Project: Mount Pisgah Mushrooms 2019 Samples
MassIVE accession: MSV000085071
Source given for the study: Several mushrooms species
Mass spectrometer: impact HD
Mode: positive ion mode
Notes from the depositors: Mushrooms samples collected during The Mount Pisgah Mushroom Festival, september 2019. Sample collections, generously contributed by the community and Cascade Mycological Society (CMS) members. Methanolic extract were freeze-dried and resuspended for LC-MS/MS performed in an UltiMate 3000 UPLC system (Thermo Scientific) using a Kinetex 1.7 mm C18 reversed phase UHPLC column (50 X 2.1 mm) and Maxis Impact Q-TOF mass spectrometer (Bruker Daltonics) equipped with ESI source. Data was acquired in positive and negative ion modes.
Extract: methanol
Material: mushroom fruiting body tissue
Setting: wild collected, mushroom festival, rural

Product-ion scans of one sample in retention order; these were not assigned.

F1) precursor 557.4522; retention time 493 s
# Ion m/z,abundance
95.0591,5
119.0654,3
123.0936,2
133.0798,2
135.0582,2
173.1120,3
261.2081,2
279.2177,3
301.2018,100
302.2075,16
303.2046,3
540.4615,2
555.4347,3
557.4523,11

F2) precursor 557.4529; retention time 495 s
# Ion m/z,abundance
109.0763,4
123.0172,4
133.0626,6
137.1090,4
161.1141,5
279.2212,4
301.2031,100
302.2069,20
510.4698,5
539.4544,5
554.3942,4
554.4675,14
555.4520,11
557.4485,19

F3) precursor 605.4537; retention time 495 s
# Ion m/z,abundance
135.0954,4
237.0981,5
279.2206,5
323.1856,100
324.1899,24
325.1924,8
327.2175,86
328.2214,27
334.2286,7
352.2490,7
584.5364,4
586.4316,7
602.5336,7
603.5039,18

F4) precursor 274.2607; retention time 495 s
# Ion m/z,abundance
102.0672,8
124.0617,5
230.1201,5
254.2330,8
256.2494,24
274.2608,100

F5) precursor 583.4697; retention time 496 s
# Ion m/z,abundance
81.0430,4
125.0727,3
282.2624,4
301.2021,100
302.2083,21
303.2163,10
305.2335,5
322.2285,9
323.1850,5
324.1935,3
331.2156,13
570.4925,8
581.4705,5
583.4700,7

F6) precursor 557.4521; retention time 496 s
# Ion m/z,abundance
95.0589,7
115.9440,5
279.2160,7
301.2038,100
538.4604,6
544.4822,6
554.4152,5
554.4806,6
555.3479,5
555.4528,12
557.4570,9

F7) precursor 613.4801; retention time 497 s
# Ion m/z,abundance
137.0355,6
181.0628,4
301.2020,23
323.1853,32
324.1911,5
331.2149,88
332.2156,25
333.2365,5
335.1978,6
610.4968,8
610.5599,6
611.3068,4
611.4886,6
613.4807,100

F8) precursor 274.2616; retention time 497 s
# Ion m/z,abundance
70.0368,6
88.0473,5
106.0614,6
149.1112,6
155.0672,5
254.2395,6
256.2504,25
257.2542,9
274.2603,100

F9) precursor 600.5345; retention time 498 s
# Ion m/z,abundance
306.2694,83
323.1833,20
331.2121,24
344.2867,54
345.2929,18
384.3196,18
552.5141,56
553.5157,26
564.5136,95
565.5114,40
582.5258,82
583.5306,36
598.5012,20
600.5369,100

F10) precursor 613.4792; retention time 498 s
# Ion m/z,abundance
101.0464,3
301.2007,3
319.2128,3
323.1844,5
331.2144,80
332.2197,18
333.2261,9
334.2343,4
355.0579,4
610.4991,3
611.3456,3
611.4944,4
611.5313,3
613.4804,100

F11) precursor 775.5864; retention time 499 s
# Ion m/z,abundance
184.0547,8
335.2100,100
336.2138,24
493.3405,7
494.3188,5
495.3407,33
496.3451,17
497.3481,6
771.6099,3
772.4572,4
772.5641,3
772.6218,4
773.5713,12
775.5772,27

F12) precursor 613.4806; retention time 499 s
# Ion m/z,abundance
95.0596,2
121.0757,3
155.0876,2
227.1315,2
282.2678,2
285.9964,2
331.2140,79
332.2177,17
333.2302,8
355.0577,4
514.4304,2
611.3209,3
611.4901,7
613.4805,100
